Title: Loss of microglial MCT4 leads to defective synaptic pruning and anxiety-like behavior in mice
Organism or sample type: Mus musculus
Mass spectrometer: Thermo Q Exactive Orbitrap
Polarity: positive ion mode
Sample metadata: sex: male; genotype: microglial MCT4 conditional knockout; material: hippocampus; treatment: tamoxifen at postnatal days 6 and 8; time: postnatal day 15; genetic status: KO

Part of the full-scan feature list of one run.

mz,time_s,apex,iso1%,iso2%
102.034,3,8.9e6,-,-
81.521,3,2.0e6,-,-
89.507,4,2.6e6,-,-
83.061,5,6.9e6,-,-
159.969,5,3.1e6,-,-
83.060,6,9.7e6,-,-
81.521,7,1.7e6,-,-
89.507,8,2.4e6,-,-
81.521,9,1.8e6,-,-
102.034,11,9.5e6,-,-
81.520,11,1.7e6,-,-
90.526,11,7.9e6,-,-
98.512,12,1.4e7,-,-
89.507,12,2.5e6,-,-
102.034,14,9.8e6,-,-
81.521,14,1.8e6,-,-
90.526,14,8.3e6,-,-
89.507,14,2.6e6,-,-
83.061,15,9.3e6,-,-
102.034,15,9.1e6,-,-
81.521,15,1.7e6,-,-
113.964,16,1.3e7,-,-
83.060,16,1.1e7,-,-
102.034,16,1.0e7,-,-
159.969,16,3.1e6,-,-
158.962,16,2.5e6,-,-
89.507,16,2.4e6,-,-
83.060,17,1.0e7,-,-
98.512,18,1.5e7,-,-
89.507,18,2.7e6,-,-
81.521,18,1.8e6,-,-
102.034,21,9.1e6,-,-
89.507,22,2.5e6,-,-
98.512,23,1.5e7,-,-
90.526,23,8.2e6,-,-
113.964,25,1.4e7,-,-
102.034,25,8.8e6,0,-
159.969,25,3.6e6,-,-
81.521,25,1.9e6,-,-
83.060,25,1.1e7,-,-
90.526,25,8.0e6,-,-
89.507,25,2.5e6,-,-
98.512,28,1.5e7,-,-
83.061,28,8.7e6,-,-
89.507,28,2.5e6,-,-
81.521,28,1.7e6,-,-
102.034,29,9.6e6,-,-
90.526,30,8.7e6,-,-
89.507,30,2.3e6,-,-
102.034,30,1.0e7,-,-
159.969,30,3.3e6,-,-
89.507,31,2.6e6,-,-
203.223,34,1.5e6,7,-
154.990,34,1.7e7,-,-
113.964,34,1.6e7,-,-
159.969,34,3.8e6,-,-
81.521,34,2.0e6,-,-
110.020,34,1.8e7,-,-
146.165,34,7.3e6,7,-
129.139,34,1.5e6,7,-
98.512,35,1.8e7,-,-
73.532,35,9.6e5,-,-
94.045,36,3.7e7,0,-
151.036,36,2.0e7,3,14
123.040,36,1.8e7,3,14
128.019,36,7.3e6,2,14
95.044,36,5.5e6,-,-
94.546,36,5.1e6,-,-
83.536,36,4.6e6,-,-
73.532,36,4.5e6,-,-
89.507,36,4.1e6,-,-
83.038,36,3.4e6,-,-
100.024,36,3.2e6,-,-
110.009,36,2.9e6,5,13
152.036,36,2.3e6,9,6
124.041,36,2.1e6,7,4
82.014,36,1.8e6,11,12
164.067,36,1.8e6,5,14
255.939,36,8.2e5,17,14
129.020,36,7.9e5,-,-
102.022,36,7.2e5,-,-
118.035,36,6.4e5,-,-
74.531,36,6.0e5,-,-
82.537,36,3.1e7,1,-
72.081,36,3.1e6,3,-
141.051,36,2.3e6,3,13
89.107,36,1.8e6,4,-
83.039,36,1.3e6,-,-
71.029,36,9.9e5,-,-
94.045,36,2.8e7,0,-
126.103,36,1.2e6,6,-
192.062,36,7.0e5,-,-
296.965,36,6.3e5,17,-
169.046,36,6.2e5,10,11
110.522,37,1.1e6,-,-
94.547,37,7.9e5,-,-
147.113,37,1.6e7,6,-
130.086,37,8.3e6,6,-
90.526,37,6.5e6,-,-
84.081,37,2.2e6,-,-
114.061,37,7.7e5,-,-
156.077,37,8.9e6,6,-
169.095,37,1.2e6,-,-
191.077,37,1.0e6,-,-
123.594,37,6.6e5,-,-
175.119,38,4.9e6,-,-
189.160,38,4.7e6,9,-
90.977,38,3.8e6,-,-
226.952,38,1.4e6,-,-
207.051,38,1.2e6,-,-
216.015,38,8.4e5,-,-
320.869,38,8.1e5,-,-
178.059,38,7.4e5,-,-
223.025,38,6.1e5,-,-
258.899,38,9.4e6,3,14
242.926,38,5.3e6,3,7
190.912,38,5.3e6,-,-
342.861,38,3.2e6,-,-
410.848,38,3.0e6,-,-
494.810,38,2.8e6,-,-
106.951,38,2.6e6,-,-
326.887,38,2.1e6,-,-
478.836,38,2.0e6,-,-
394.874,38,1.7e6,-,-
174.938,38,1.4e6,-,-
562.797,38,1.4e6,-,-
646.759,38,1.0e6,-,-
462.862,38,1.0e6,-,-
546.823,38,9.5e5,-,-
630.785,38,9.0e5,-,-
428.820,38,8.8e5,-,-
714.746,38,8.0e5,-,-
730.720,38,7.8e5,-,-
158.964,38,7.5e5,-,-
496.808,38,7.4e5,-,-
310.913,38,7.2e5,-,-
378.901,38,6.4e5,-,-
412.846,38,6.2e5,-,-
336.843,38,6.0e5,-,-
122.925,38,3.1e7,1,15
274.873,38,1.3e7,3,21
290.847,38,7.0e6,-,-
206.886,38,5.1e6,-,-
426.822,38,3.1e6,-,-
358.835,38,2.6e6,-,-
510.784,38,2.2e6,-,-
292.845,38,2.0e6,-,-
442.796,38,1.8e6,-,-
578.771,38,1.4e6,-,-
208.884,38,1.1e6,-,-
662.733,38,9.5e5,-,-
512.782,38,8.2e5,-,-
192.910,38,8.1e5,-,-
84.911,38,8.0e5,-,-
360.833,38,7.1e5,-,-
344.859,38,6.6e5,-,-
207.015,39,2.3e6,-,-
201.934,39,1.1e7,-,-
185.960,39,8.6e6,-,-
106.050,39,7.6e6,2,-
169.986,39,3.2e6,-,-
219.027,39,2.4e6,-,-
364.904,39,2.0e6,-,-
348.931,39,1.8e6,-,-
203.932,39,1.2e6,-,-
332.956,39,1.2e6,-,-
151.048,39,6.6e5,-,-
104.107,39,1.9e8,0,-
148.004,39,2.4e7,2,4
87.044,39,2.4e7,4,-
163.978,39,2.2e7,2,5
185.032,39,1.5e7,5,7
105.110,39,1.1e7,4,-
169.059,39,7.4e6,4,-
76.039,39,5.7e6,-,-
156.077,39,5.5e6,-,-
222.029,39,4.2e6,-,-
203.053,39,2.2e6,-,-
206.055,39,2.0e6,-,-
179.982,39,1.9e6,-,-
435.989,39,1.4e6,-,-
293.145,39,1.1e6,-,-
451.964,39,9.5e5,-,-
420.015,39,7.1e5,-,-
310.974,39,6.9e5,-,-
289.023,39,6.5e5,-,-
223.075,39,6.0e5,-,-
104.071,39,1.3e8,4,-
130.050,39,1.1e8,5,1
147.077,39,9.6e7,5,-
184.073,39,3.4e7,5,-
134.045,39,1.3e7,-,-
120.066,39,7.1e6,4,-
251.037,39,4.8e6,5,9
137.071,39,4.1e6,-,-
398.033,39,4.0e6,7,11
414.008,39,2.7e6,-,-
523.048,39,2.6e6,-,-
539.022,39,2.3e6,-,-
69.034,39,2.2e6,-,-
